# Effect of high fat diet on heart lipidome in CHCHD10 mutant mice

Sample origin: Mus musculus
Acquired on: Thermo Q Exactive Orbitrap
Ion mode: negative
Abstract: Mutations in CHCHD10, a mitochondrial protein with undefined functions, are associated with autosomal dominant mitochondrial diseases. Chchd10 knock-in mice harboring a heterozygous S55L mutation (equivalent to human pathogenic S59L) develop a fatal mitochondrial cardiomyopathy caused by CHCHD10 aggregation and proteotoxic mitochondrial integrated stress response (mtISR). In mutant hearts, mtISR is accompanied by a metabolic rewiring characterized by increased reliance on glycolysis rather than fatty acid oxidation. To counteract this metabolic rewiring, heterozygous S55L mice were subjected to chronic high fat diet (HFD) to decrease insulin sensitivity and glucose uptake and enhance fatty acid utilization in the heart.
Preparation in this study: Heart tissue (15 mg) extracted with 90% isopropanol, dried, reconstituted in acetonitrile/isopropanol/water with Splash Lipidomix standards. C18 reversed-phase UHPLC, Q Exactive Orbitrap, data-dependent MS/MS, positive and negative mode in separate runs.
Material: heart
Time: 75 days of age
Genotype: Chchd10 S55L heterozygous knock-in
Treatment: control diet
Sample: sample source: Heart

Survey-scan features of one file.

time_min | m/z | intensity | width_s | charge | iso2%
19.47 | 852.515 | 1.8e5 | 13 | - | -
19.47 | 1281.843 | 1.7e5 | 8 | 1 | -
19.47 | 769.632 | 1.3e5 | 9 | - | -
19.47 | 769.486 | 1.1e5 | 6 | - | -
19.47 | 1317.803 | 1.1e5 | 5 | - | -
19.47 | 821.554 | 9.5e4 | 6 | - | -
19.47 | 910.644 | 8.6e4 | 7 | - | -
19.47 | 1550.116 | 6.4e4 | 5 | - | -
19.47 | 636.879 | 5.0e4 | 10 | - | -
19.49 | 231.932 | 3.3e5 | 37 | - | -
19.49 | 831.552 | 2.3e5 | 8 | - | -
19.49 | 904.531 | 2.2e5 | 6 | - | -
19.49 | 853.531 | 2.2e5 | 8 | - | -
19.49 | 845.551 | 2.0e5 | 16 | - | -
19.49 | 634.881 | 1.8e5 | 48 | - | -
19.49 | 664.310 | 1.7e5 | 8 | - | -
19.49 | 827.517 | 1.1e5 | 5 | - | -
19.49 | 898.512 | 1.1e5 | 9 | - | -
19.49 | 826.514 | 8.1e4 | 6 | - | -
19.49 | 309.171 | 7.7e4 | 6 | - | -
19.49 | 829.535 | 6.4e4 | 7 | - | -
19.51 | 864.612 | 2.4e5 | 8 | 1 | -
19.51 | 1494.091 | 2.2e5 | 7 | 1 | 52
19.51 | 848.542 | 1.4e5 | 5 | - | -
19.51 | 798.527 | 1.4e5 | 7 | - | -
19.51 | 1542.084 | 1.0e5 | 5 | - | -
19.51 | 890.592 | 9.6e4 | 7 | - | -
19.51 | 602.892 | 7.9e4 | 14 | - | -
19.51 | 1468.074 | 7.9e4 | 6 | 1 | -
19.51 | 633.886 | 7.7e4 | 7 | - | -
19.51 | 1166.989 | 6.2e4 | 12 | - | -
19.53 | 1544.105 | 5.1e5 | 7 | 1 | 99
19.53 | 1520.104 | 3.6e5 | 7 | 1 | 56
19.53 | 886.520 | 1.6e5 | 6 | - | -
19.53 | 1470.087 | 1.4e5 | 7 | 1 | -
19.53 | 340.203 | 7.5e4 | 9 | - | -
19.53 | 667.517 | 4.9e4 | 6 | - | -
19.55 | 1207.717 | 5.1e5 | 9 | 1 | -
19.55 | 813.540 | 3.2e5 | 7 | 1 | -
19.55 | 894.624 | 3.0e5 | 10 | 1 | -
19.55 | 1528.113 | 1.9e5 | 8 | 1 | -
19.55 | 1462.122 | 1.4e5 | 7 | 1 | -
19.55 | 880.503 | 1.1e5 | 5 | - | -
19.55 | 1526.102 | 7.2e4 | 7 | 1 | -
19.55 | 1065.994 | 6.8e4 | 15 | - | -
19.57 | 874.577 | 5.5e5 | 8 | 1 | -
19.57 | 962.679 | 5.5e5 | 8 | 1 | 28
19.57 | 1452.079 | 4.4e5 | 5 | 1 | 40
19.57 | 1502.095 | 4.1e5 | 7 | 1 | 57
19.57 | 1512.137 | 4.0e5 | 5 | 1 | -
19.57 | 703.539 | 3.8e5 | 7 | - | -
19.57 | 738.544 | 1.1e5 | 9 | 1 | -
19.57 | 1478.093 | 9.1e4 | 6 | 1 | -
19.57 | 1583.174 | 8.5e4 | 6 | - | -
19.57 | 271.046 | 6.9e4 | 7 | - | -
19.59 | 798.562 | 1.6e5 | 9 | - | -
19.59 | 926.609 | 1.5e5 | 5 | - | -
19.59 | 942.567 | 9.8e4 | 5 | - | -
19.61 | 1556.160 | 4.2e5 | 12 | 1 | 47
19.61 | 1381.860 | 4.0e5 | 10 | 1 | 48
19.61 | 1568.170 | 2.1e5 | 6 | 1 | -
19.61 | 746.548 | 1.8e5 | 7 | - | -
19.61 | 897.635 | 9.7e4 | 5 | - | -
19.63 | 1530.147 | 3.5e5 | 10 | 1 | 42
19.63 | 746.575 | 1.8e5 | 7 | - | -
19.63 | 1563.153 | 1.4e5 | 6 | - | -
19.65 | 1564.166 | 5.3e5 | 8 | 1 | 53
19.65 | 962.568 | 4.5e5 | 13 | 1 | -
19.65 | 1514.152 | 4.2e5 | 12 | 1 | -
19.65 | 831.991 | 3.8e5 | 10 | - | -
19.65 | 973.688 | 2.0e5 | 14 | - | -
19.65 | 946.585 | 1.8e5 | 11 | - | -
19.65 | 208.280 | 1.7e5 | 9 | - | -
19.65 | 841.614 | 1.6e5 | 10 | - | -
19.65 | 890.563 | 1.5e5 | 17 | - | -
19.67 | 831.974 | 3.8e5 | 14 | 2 | -
19.67 | 208.405 | 3.8e5 | 10 | - | -
19.67 | 729.546 | 2.1e5 | 9 | - | -
19.67 | 833.223 | 2.1e5 | 11 | - | -
19.67 | 1019.540 | 1.6e5 | 11 | - | -
19.67 | 833.482 | 1.6e5 | 8 | - | -
19.67 | 208.656 | 5.1e4 | 10 | - | -
19.69 | 834.250 | 2.2e5 | 10 | - | -
19.70 | 908.638 | 4.7e5 | 33 | 1 | -
19.70 | 1355.843 | 3.0e5 | 10 | 1 | 51
19.70 | 793.599 | 2.8e5 | 12 | - | -
19.70 | 884.573 | 1.8e5 | 10 | - | -
19.72 | 743.603 | 5.6e5 | 10 | 1 | -
19.72 | 916.571 | 4.8e5 | 13 | 1 | -
19.72 | 968.583 | 2.9e5 | 29 | 1 | -
19.72 | 866.629 | 1.8e5 | 18 | - | -
19.72 | 1037.587 | 1.4e5 | 11 | - | -
19.72 | 583.512 | 6.8e4 | 6 | - | -
19.74 | 676.530 | 2.2e5 | 8 | 1 | -
19.74 | 249.978 | 1.4e5 | 177 | - | -
19.74 | 1573.939 | 1.1e5 | 9 | - | -
19.76 | 1235.750 | 4.2e5 | 13 | 1 | -
19.76 | 795.636 | 2.2e5 | 15 | - | -
19.76 | 980.536 | 1.3e5 | 15 | - | -
19.76 | 774.597 | 1.2e5 | 8 | - | -
